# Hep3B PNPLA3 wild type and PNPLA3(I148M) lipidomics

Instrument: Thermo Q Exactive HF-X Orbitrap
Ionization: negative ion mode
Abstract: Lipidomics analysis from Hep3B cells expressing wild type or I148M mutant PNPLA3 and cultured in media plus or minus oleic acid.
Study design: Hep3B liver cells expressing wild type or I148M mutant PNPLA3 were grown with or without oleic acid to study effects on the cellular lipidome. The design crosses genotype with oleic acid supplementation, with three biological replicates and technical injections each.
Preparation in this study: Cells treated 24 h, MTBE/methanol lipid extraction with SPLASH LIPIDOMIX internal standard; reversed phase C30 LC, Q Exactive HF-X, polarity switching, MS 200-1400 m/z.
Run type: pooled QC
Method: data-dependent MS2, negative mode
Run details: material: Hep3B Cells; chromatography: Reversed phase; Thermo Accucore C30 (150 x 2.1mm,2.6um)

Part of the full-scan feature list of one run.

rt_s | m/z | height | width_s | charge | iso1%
800 | 467.446 | 4.1e4 | 5 | - | -
800 | 782.563 | 3.6e4 | 5 | - | -
801 | 873.567 | 4.7e4 | 12 | - | -
801 | 1192.757 | 8.8e4 | 6 | - | -
801 | 853.644 | 5.7e4 | 11 | - | -
801 | 1265.978 | 3.7e4 | 3 | - | -
801 | 762.528 | 5.3e4 | 6 | - | -
801 | 834.603 | 2.9e4 | 3 | - | -
802 | 788.587 | 3.8e4 | 5 | - | -
802 | 1165.987 | 3.6e4 | 3 | - | -
802 | 915.597 | 9.0e4 | 4 | 1 | 64
803 | 892.591 | 5.0e4 | 6 | - | -
804 | 838.559 | 8.2e4 | 10 | 1 | 69
804 | 581.526 | 3.4e4 | 15 | - | -
804 | 1095.852 | 3.2e4 | 3 | - | -
804 | 1029.873 | 2.6e4 | 3 | - | -
804 | 843.595 | 4.6e4 | 4 | - | -
804 | 957.567 | 4.7e4 | 3 | - | -
804 | 800.559 | 2.8e4 | 3 | - | -
805 | 863.601 | 3.1e4 | 7 | - | -
805 | 219.983 | 2.8e4 | 2 | - | -
805 | 840.573 | 4.9e4 | 12 | - | -
805 | 868.607 | 3.3e4 | 6 | - | -
806 | 862.597 | 5.0e4 | 12 | - | -
807 | 378.918 | 2.6e4 | 4 | - | -
807 | 883.626 | 2.2e4 | 3 | - | -
807 | 259.001 | 2.0e4 | 3 | - | -
807 | 842.532 | 3.4e4 | 3 | - | -
807 | 865.579 | 2.7e4 | 3 | - | -
807 | 940.551 | 2.2e4 | 1 | - | -
807 | 325.184 | 3.3e4 | 12 | - | -
807 | 762.529 | 3.0e4 | 2 | - | -
808 | 1150.747 | 1.2e5 | 6 | 1 | 65
808 | 878.514 | 3.8e4 | 2 | - | -
808 | 209.004 | 2.7e4 | 4 | - | -
808 | 813.551 | 2.4e4 | 8 | - | -
808 | 842.591 | 4.3e4 | 9 | - | -
808 | 239.989 | 2.2e4 | 3 | - | -
808 | 709.647 | 2.7e4 | 4 | - | -
808 | 878.588 | 2.5e4 | 2 | - | -
